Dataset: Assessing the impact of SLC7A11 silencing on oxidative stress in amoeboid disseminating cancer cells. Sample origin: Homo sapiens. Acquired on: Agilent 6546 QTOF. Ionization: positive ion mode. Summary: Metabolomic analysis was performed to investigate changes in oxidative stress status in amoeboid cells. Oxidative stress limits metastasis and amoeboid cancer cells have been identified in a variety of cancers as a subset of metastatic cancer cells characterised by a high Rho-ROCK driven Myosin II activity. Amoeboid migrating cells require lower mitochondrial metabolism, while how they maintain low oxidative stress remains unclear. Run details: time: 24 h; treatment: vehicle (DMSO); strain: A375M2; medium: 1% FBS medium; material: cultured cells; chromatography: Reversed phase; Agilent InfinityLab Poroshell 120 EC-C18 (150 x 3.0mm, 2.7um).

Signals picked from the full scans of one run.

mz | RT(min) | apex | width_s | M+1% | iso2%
719.230 | 11.46 | 3.3e4 | 4 | - | -
318.108 | 11.46 | 8.7e3 | 5 | - | -
136.041 | 11.46 | 8.3e3 | 5 | - | -
127.085 | 11.46 | 6.0e3 | 5 | - | -
158.082 | 11.52 | 1.7e4 | 5 | - | -
103.053 | 11.52 | 1.7e4 | 6 | - | -
144.079 | 11.52 | 1.2e4 | 5 | - | -
299.106 | 11.54 | 2.5e4 | 7 | - | -
132.079 | 11.54 | 2.0e4 | 6 | - | -
130.063 | 11.54 | 1.9e4 | 5 | - | -
146.058 | 11.54 | 1.8e4 | 4 | - | -
313.112 | 11.54 | 1.2e4 | 5 | - | -
146.094 | 11.54 | 1.1e4 | 4 | - | -
1463.457 | 11.72 | 6.8e3 | 9 | - | -
1574.775 | 11.84 | 5.1e3 | 5 | - | -
102.924 | 11.86 | 5.6e3 | 7 | - | -
324.046 | 11.87 | 2.0e4 | 7 | - | -
1399.819 | 11.87 | 6.4e3 | 13 | - | -
1494.950 | 11.87 | 5.4e3 | 9 | - | -
1201.840 | 11.89 | 1.0e4 | 6 | - | -
1121.922 | 11.89 | 9.6e3 | 4 | - | -
1121.782 | 11.89 | 7.3e3 | 4 | - | -
1120.186 | 11.89 | 6.7e3 | 6 | 114 | -
1120.444 | 11.91 | 9.0e3 | 6 | - | -
1201.771 | 11.91 | 8.1e3 | 6 | - | -
1431.834 | 11.91 | 5.6e3 | 8 | - | -
162.125 | 11.92 | 1.2e4 | 4 | - | -
195.109 | 11.99 | 1.3e4 | 4 | - | -
130.063 | 12.02 | 3.3e4 | 6 | - | -
335.092 | 12.02 | 3.2e4 | 6 | - | -
126.053 | 12.02 | 3.0e4 | 6 | - | -
104.047 | 12.02 | 2.7e4 | 6 | - | -
146.094 | 12.02 | 2.4e4 | 6 | - | -
117.055 | 12.02 | 1.8e4 | 5 | - | -
172.072 | 12.02 | 1.2e4 | 4 | - | -
129.067 | 12.02 | 1.2e4 | 4 | - | -
505.036 | 12.02 | 1.1e4 | 4 | - | -
263.135 | 12.02 | 9.7e3 | 4 | - | -
107.047 | 12.02 | 9.7e3 | 4 | - | -
329.077 | 12.02 | 8.1e3 | 4 | - | -
